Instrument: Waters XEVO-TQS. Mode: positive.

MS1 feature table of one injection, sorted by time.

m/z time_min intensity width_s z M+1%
148.696 8.72 9.5e5 19 - -
571.770 8.72 9.2e5 38 - -
507.381 8.72 8.1e5 44 - -
571.898 8.72 8.0e5 44 - -
489.843 8.72 6.8e5 76 - -
490.931 8.72 6.5e5 32 - -
148.888 8.72 4.3e5 22 - -
501.108 8.77 1.1e6 19 - -
501.364 8.77 1.0e6 13 - -
456.753 8.77 8.9e5 22 - -
528.694 8.77 6.8e5 16 - -
230.750 8.77 6.5e5 51 - -
489.587 8.77 6.5e5 51 - -
414.893 8.77 4.8e5 25 - -
466.481 8.83 1.7e6 19 - -
492.787 8.83 1.7e6 32 - -
230.622 8.83 1.4e6 25 - -
396.268 8.83 8.7e5 32 - -
493.620 8.83 7.9e5 25 - -
536.887 8.83 7.7e5 35 - -
395.628 8.83 7.2e5 22 - -
230.558 8.83 6.9e5 35 - -
432.943 8.83 6.9e5 19 - -
422.766 8.83 6.4e5 60 - -
505.972 8.83 6.1e5 44 - -
565.113 8.83 5.6e5 63 - -
500.788 8.88 1.1e6 70 - -
231.199 8.88 8.3e5 13 - -
386.219 8.88 7.6e5 22 - -
231.134 8.88 7.5e5 41 - -
527.542 8.88 6.9e5 28 - -
505.909 8.88 6.2e5 66 - -
634.559 8.88 5.0e5 28 - -
490.227 8.93 1.3e6 19 - -
422.446 8.93 1.2e6 51 - -
536.951 8.93 9.8e5 28 - -
563.833 8.93 8.6e5 76 - -
508.341 8.93 6.3e5 19 - -
563.513 8.93 5.2e5 25 - -
506.101 8.99 1.6e6 25 - -
430.190 8.99 1.3e6 25 - -
385.707 8.99 6.7e5 35 - -
572.154 8.99 6.2e5 82 - -
422.510 8.99 5.9e5 13 - -
490.291 8.99 5.6e5 19 - -
148.632 8.99 5.5e5 13 - -
490.803 8.99 4.9e5 60 - -
508.149 8.99 3.9e5 22 - -
527.670 9.04 1.1e6 25 - -
457.073 9.04 1.1e6 51 - -
571.578 9.04 9.1e5 22 - -
394.412 9.04 8.9e5 82 - -
358.441 9.04 7.1e5 22 - -
528.374 9.04 6.3e5 32 - -
385.643 9.04 5.9e5 89 - -
472.498 9.04 5.9e5 28 - -
385.771 9.04 5.6e5 32 - -
490.867 9.04 5.5e5 32 - -
508.021 9.09 8.3e5 38 - -
527.478 9.09 7.7e5 38 - -
456.689 9.09 6.6e5 19 - -
514.421 9.09 6.0e5 16 - -
395.692 9.14 1.4e6 25 - -
433.007 9.14 6.9e5 19 - -
432.431 9.14 6.7e5 35 - -
439.151 9.14 6.6e5 51 - -
502.196 9.14 4.5e5 32 - -
466.545 9.20 7.3e5 57 - -
563.961 9.20 6.8e5 38 - -
431.855 9.20 6.0e5 13 - -
514.997 9.20 5.0e5 19 - -
492.851 9.25 1.9e6 16 - -
490.483 9.25 1.1e6 66 - -
564.089 9.25 8.6e5 57 - -
598.588 9.25 7.2e5 54 - -
490.163 9.25 7.2e5 19 - -
598.716 9.25 6.4e5 60 - -
491.059 9.25 6.3e5 28 - -
432.687 9.25 6.2e5 13 - -
457.137 9.25 5.4e5 22 - -
489.651 9.25 5.4e5 19 - -
536.823 9.30 9.5e5 38 - -
514.549 9.30 9.5e5 57 - -
528.182 9.30 8.2e5 73 - -
407.725 9.30 7.6e5 25 - -
422.638 9.30 7.4e5 44 - -
230.814 9.30 7.1e5 47 - -
564.217 9.30 6.9e5 60 - -
466.673 9.30 5.5e5 32 - -
394.540 9.35 2.1e6 19 - -
429.742 9.35 1.4e6 22 - -
507.765 9.35 7.9e5 35 - -
456.817 9.35 7.6e5 51 - -
395.500 9.35 6.1e5 22 - -
395.308 9.41 2.0e6 28 - -
500.660 9.41 1.5e6 25 - -
456.881 9.41 7.0e5 13 - -
564.281 9.41 5.9e5 19 - -
423.854 9.41 5.8e5 32 - -
489.779 9.41 5.5e5 47 - -
421.614 9.46 1.5e6 54 - -
430.318 9.46 7.8e5 38 - -
466.737 9.46 7.8e5 44 - -
501.684 9.46 6.6e5 28 - -
432.367 9.46 6.4e5 22 - -
395.756 9.46 5.4e5 16 - -
279.010 9.46 5.3e5 25 - -
434.735 9.46 4.9e5 28 - -
537.079 9.46 4.5e5 28 - -
508.469 9.46 4.1e5 16 - -
528.822 9.51 6.2e5 32 - -
385.899 9.51 5.1e5 44 - -
278.818 9.51 4.9e5 32 - -
231.070 9.57 1.1e6 54 - -
563.897 9.57 9.6e5 79 - -
430.126 9.57 9.1e5 104 - -
395.564 9.57 8.6e5 35 - -
508.597 9.57 8.0e5 47 - -
514.933 9.57 6.8e5 32 - -
407.661 9.57 6.6e5 25 - -
493.620 9.57 6.3e5 16 - -
466.801 9.57 6.3e5 51 - -
117.909 9.62 2.8e6 32 - -
527.990 9.62 1.2e6 51 - -
514.421 9.62 1.0e6 19 - -
514.357 9.62 1.0e6 32 - -
507.829 9.62 8.0e5 22 - -
563.641 9.62 7.4e5 60 - -
358.441 9.62 6.8e5 28 - -
449.072 9.62 5.2e5 16 - -
493.684 9.67 1.2e6 19 - -
491.187 9.67 1.1e6 28 - -
423.022 9.67 9.7e5 41 - -
490.419 9.67 9.4e5 22 - -
466.993 9.67 8.8e5 38 - -
528.054 9.67 8.4e5 60 - -
494.004 9.67 6.7e5 54 - -
429.422 9.67 6.7e5 47 - -
572.538 9.67 5.5e5 28 - -
456.753 9.67 5.3e5 13 - -
493.940 9.72 1.0e6 54 - -
571.834 9.72 8.6e5 38 - -
528.310 9.72 7.6e5 19 - -
563.833 9.72 6.8e5 28 - -
422.382 9.78 1.1e6 130 - -
564.025 9.78 1.1e6 28 - -
507.701 9.78 9.6e5 19 - -
395.820 9.78 9.0e5 63 - -
117.589 9.78 8.8e5 47 - -
507.189 9.78 7.0e5 54 - -
231.199 9.78 6.2e5 38 - -
396.076 9.83 1.3e6 22 - -
489.715 9.83 9.5e5 38 - -
501.556 9.83 6.9e5 79 - -
508.853 9.83 6.6e5 32 - -
414.765 9.83 5.9e5 35 - -
166.937 9.83 4.1e5 19 - -
117.653 9.88 1.5e6 22 - -
493.620 9.88 1.4e6 13 - -
514.549 9.88 1.2e6 19 - -
430.254 9.88 1.2e6 22 - -
527.542 9.88 9.6e5 32 - -
490.227 9.88 7.9e5 60 - -
500.340 9.88 7.3e5 22 - -
466.609 9.88 7.2e5 66 - -
439.087 9.88 5.9e5 35 - -
507.445 9.88 5.2e5 25 - -
493.171 9.93 2.1e6 32 - -
421.806 9.93 1.9e6 38 - -
500.532 9.93 9.1e5 51 - -
508.085 9.93 6.7e5 25 - -
431.663 9.93 5.6e5 25 - -
434.863 9.93 5.6e5 19 - -
599.100 9.93 3.8e5 28 - -
466.417 9.99 1.1e6 25 - -
536.695 9.99 9.1e5 28 - -
528.118 9.99 9.0e5 25 - -
576.634 9.99 6.5e5 28 - -
564.665 9.99 5.7e5 22 - -
458.033 9.99 5.0e5 25 - -
438.767 9.99 4.9e5 28 - -
422.894 10.04 1.2e6 35 - -
537.015 10.04 1.0e6 25 - -
527.478 10.04 8.8e5 57 - -
432.687 10.04 7.2e5 19 - -
492.339 10.04 4.5e5 16 - -
527.798 10.09 1.4e6 22 - -
493.427 10.09 1.1e6 32 - -
423.214 10.09 7.0e5 32 - -
508.213 10.09 6.8e5 25 - -
479.154 10.09 6.8e5 16 - -
438.831 10.09 5.0e5 19 - -
536.951 10.09 4.6e5 22 - -
492.467 10.15 1.5e6 63 - -
514.677 10.15 9.4e5 38 - -
527.926 10.15 8.3e5 104 - -
457.137 10.15 8.0e5 57 - -
473.010 10.15 7.1e5 22 - -
527.670 10.20 9.7e5 44 - -
439.023 10.20 9.1e5 70 - -
492.403 10.20 6.2e5 28 - -
456.881 10.20 5.2e5 38 - -
421.422 10.25 1.1e6 38 - -
395.948 10.25 9.7e5 63 - -
489.779 10.25 7.8e5 25 - -
505.588 10.25 7.2e5 54 - -
395.500 10.25 7.0e5 82 - -
422.702 10.25 6.3e5 51 - -
466.929 10.30 7.6e5 25 - -
230.622 10.30 6.4e5 44 - -
505.780 10.36 1.1e6 66 - -
394.412 10.36 8.5e5 16 - -
489.587 10.36 6.7e5 70 - -
489.651 10.36 6.1e5 16 - -
514.613 10.36 5.3e5 19 - -
501.172 10.36 5.1e5 22 - -
396.268 10.36 4.9e5 32 - -
318.950 10.36 4.5e5 25 - -
423.982 10.36 3.5e5 25 - -
117.717 10.41 1.4e6 25 - -
501.108 10.41 1.1e6 63 - -
422.574 10.41 9.5e5 54 - -
563.833 10.41 9.0e5 25 - -
490.867 10.41 8.4e5 41 - -
507.893 10.41 8.1e5 25 - -
493.363 10.41 7.4e5 60 - -
501.364 10.41 6.5e5 51 - -
507.445 10.41 6.3e5 51 - -
521.078 10.41 5.8e5 19 - -
479.666 10.41 5.8e5 25 - -
118.357 10.46 1.0e6 47 - -
500.404 10.46 8.7e5 44 - -
466.673 10.46 8.0e5 70 - -
489.523 10.46 6.5e5 32 - -
467.057 10.46 6.0e5 57 - -
166.937 10.46 5.6e5 28 - -
465.457 10.51 1.1e6 19 - -
422.446 10.51 8.8e5 41 - -
396.716 10.51 3.5e5 19 - -
429.678 10.57 1.2e6 76 - -
148.888 10.57 9.5e5 57 - -
422.510 10.57 9.0e5 28 - -
359.145 10.57 8.6e5 25 - -
430.190 10.57 7.0e5 25 - -
359.273 10.57 6.6e5 47 - -
507.957 10.57 5.8e5 54 - -
472.690 10.57 5.3e5 22 - -
571.642 10.57 4.2e5 19 - -
422.126 10.62 2.0e6 16 - -
522.614 10.62 4.6e5 38 - -
507.253 10.62 3.9e5 32 - -
514.933 10.67 1.1e6 28 - -
494.132 10.67 1.0e6 28 - -
396.012 10.67 8.3e5 60 - -
230.686 10.67 7.0e5 32 - -
493.555 10.67 6.4e5 47 - -
423.278 10.67 6.1e5 38 - -
230.494 10.67 6.0e5 25 - -
278.818 10.67 5.9e5 35 - -
507.701 10.67 5.9e5 85 - -
571.834 10.67 5.9e5 22 - -
466.545 10.73 1.1e6 28 - -
467.185 10.73 5.9e5 25 - -
514.357 10.73 5.9e5 41 - -
531.895 10.73 5.3e5 28 - -
436.911 10.73 5.1e5 32 - -
439.215 10.73 5.0e5 19 - -
429.614 10.78 7.5e5 16 - -
506.741 10.78 6.3e5 22 - -
502.004 10.78 6.0e5 13 - -
490.739 10.78 5.6e5 35 - -
395.436 10.78 4.4e5 19 - -
408.941 10.78 4.0e5 25 - -
564.089 10.83 1.3e6 32 - -
514.677 10.83 1.2e6 54 - -
527.734 10.83 1.0e6 51 - -
507.573 10.83 9.4e5 60 - -
514.741 10.83 9.0e5 44 - -
230.558 10.83 8.5e5 85 - -
563.897 10.83 7.9e5 70 - -
456.817 10.83 7.9e5 57 - -
395.692 10.83 7.7e5 82 - -
422.638 10.83 7.6e5 57 - -
514.805 10.83 7.6e5 79 - -
572.090 10.83 7.5e5 25 - -
148.568 10.83 7.1e5 19 - -
467.249 10.83 6.8e5 44 - -
514.485 10.83 6.2e5 38 - -
564.217 10.83 6.0e5 35 - -
487.923 10.83 5.0e5 16 - -
506.869 10.83 4.8e5 25 - -
493.747 10.88 8.7e5 28 - -
456.497 10.88 8.0e5 35 - -
564.537 10.88 6.8e5 28 - -
423.022 10.88 5.9e5 35 - -
431.023 10.88 5.3e5 51 - -
527.862 10.94 1.3e6 28 - -
421.486 10.94 1.1e6 60 - -
385.579 10.94 5.3e5 35 - -
528.118 10.94 4.1e5 41 - -
230.878 10.99 1.3e6 85 - -
395.820 10.99 9.3e5 54 - -
466.353 10.99 8.7e5 25 - -
507.893 10.99 6.4e5 54 - -
149.144 10.99 5.8e5 54 - -
564.153 10.99 5.8e5 47 - -
505.524 10.99 5.7e5 79 - -
490.419 10.99 4.5e5 44 - -
359.785 10.99 4.3e5 19 - -
448.688 10.99 3.6e5 22 - -
501.172 11.04 9.4e5 79 - -
466.865 11.04 8.2e5 92 - -
509.557 11.04 4.4e5 32 - -
231.263 11.04 4.4e5 22 - -
422.190 11.09 2.1e6 22 - -
493.235 11.09 1.7e6 38 - -
501.108 11.09 1.2e6 32 - -
514.613 11.09 8.5e5 19 - -
527.542 11.09 7.1e5 73 - -
493.812 11.09 6.0e5 47 - -
278.754 11.09 4.8e5 41 - -
396.332 11.15 8.8e5 25 - -
148.696 11.15 7.8e5 25 - -
466.481 11.15 7.2e5 22 - -
430.638 11.15 6.8e5 19 - -
148.824 11.15 6.3e5 57 - -
467.185 11.15 4.8e5 25 - -
117.589 11.20 1.3e6 57 - -
500.468 11.20 1.1e6 13 - -
358.633 11.20 1.0e6 25 - -
429.806 11.20 9.8e5 79 - -
395.564 11.20 9.8e5 41 - -
422.574 11.20 6.4e5 13 - -
505.588 11.20 5.7e5 25 - -
430.766 11.20 5.0e5 22 - -
429.870 11.25 1.6e6 16 - -
564.281 11.25 7.7e5 22 - -
500.980 11.25 7.4e5 73 - -
514.421 11.25 7.0e5 35 - -
500.404 11.25 4.8e5 32 - -
490.099 11.25 3.9e5 22 - -
536.823 11.25 3.8e5 16 - -
493.299 11.31 1.5e6 41 - -
493.876 11.31 1.3e6 13 - -
395.436 11.31 1.0e6 44 - -
493.363 11.31 9.5e5 35 - -
493.492 11.31 7.3e5 28 - -
432.047 11.31 6.9e5 32 - -
149.080 11.31 6.5e5 22 - -
230.750 11.36 1.3e6 44 - -
358.569 11.36 9.2e5 9 - -
500.724 11.36 8.5e5 25 - -
456.945 11.36 8.3e5 22 - -
514.869 11.36 6.6e5 19 - -
515.701 11.36 5.8e5 25 - -
190.811 11.36 5.1e5 38 - -
149.016 11.36 3.7e5 35 - -
430.831 11.41 7.6e5 25 - -
466.097 11.46 2.3e6 22 - -
489.587 11.46 8.2e5 22 - -
536.887 11.46 7.8e5 38 - -
429.422 11.46 7.0e5 38 - -
466.929 11.46 5.3e5 41 - -
564.409 11.46 4.4e5 38 - -
430.894 11.46 3.0e5 16 - -
358.889 11.52 1.6e6 19 - -
465.777 11.52 1.5e6 19 - -
505.844 11.52 8.3e5 38 - -
148.632 11.52 5.4e5 70 - -
528.182 11.52 4.8e5 28 - -
500.788 11.57 1.4e6 25 - -
492.467 11.57 1.2e6 25 - -
457.649 11.57 6.8e5 28 - -
430.254 11.57 6.0e5 22 - -
466.033 11.62 1.6e6 98 - -
148.760 11.62 7.5e5 66 - -
522.934 11.62 6.7e5 22 - -
437.103 11.62 5.9e5 38 - -
507.253 11.62 4.8e5 38 - -
422.574 11.62 4.4e5 25 - -
396.076 11.67 8.7e5 63 - -
432.687 11.67 7.0e5 25 - -
490.035 11.67 6.6e5 19 - -
501.236 11.67 4.2e5 38 - -
394.668 11.73 2.0e6 66 - -
395.628 11.73 1.3e6 25 - -
231.070 11.73 1.2e6 70 - -
527.734 11.73 7.3e5 35 - -
429.486 11.73 7.2e5 66 - -
506.421 11.73 7.0e5 51 - -
166.681 11.73 7.0e5 25 - -
396.140 11.73 6.8e5 57 - -
490.739 11.73 6.4e5 28 - -
422.702 11.73 6.3e5 57 - -
491.187 11.73 5.2e5 38 - -
396.588 11.73 4.0e5 35 - -
117.717 11.78 1.6e6 22 - -
422.446 11.78 1.5e6 19 - -
564.217 11.78 1.3e6 19 - -
492.595 11.78 1.1e6 35 - -
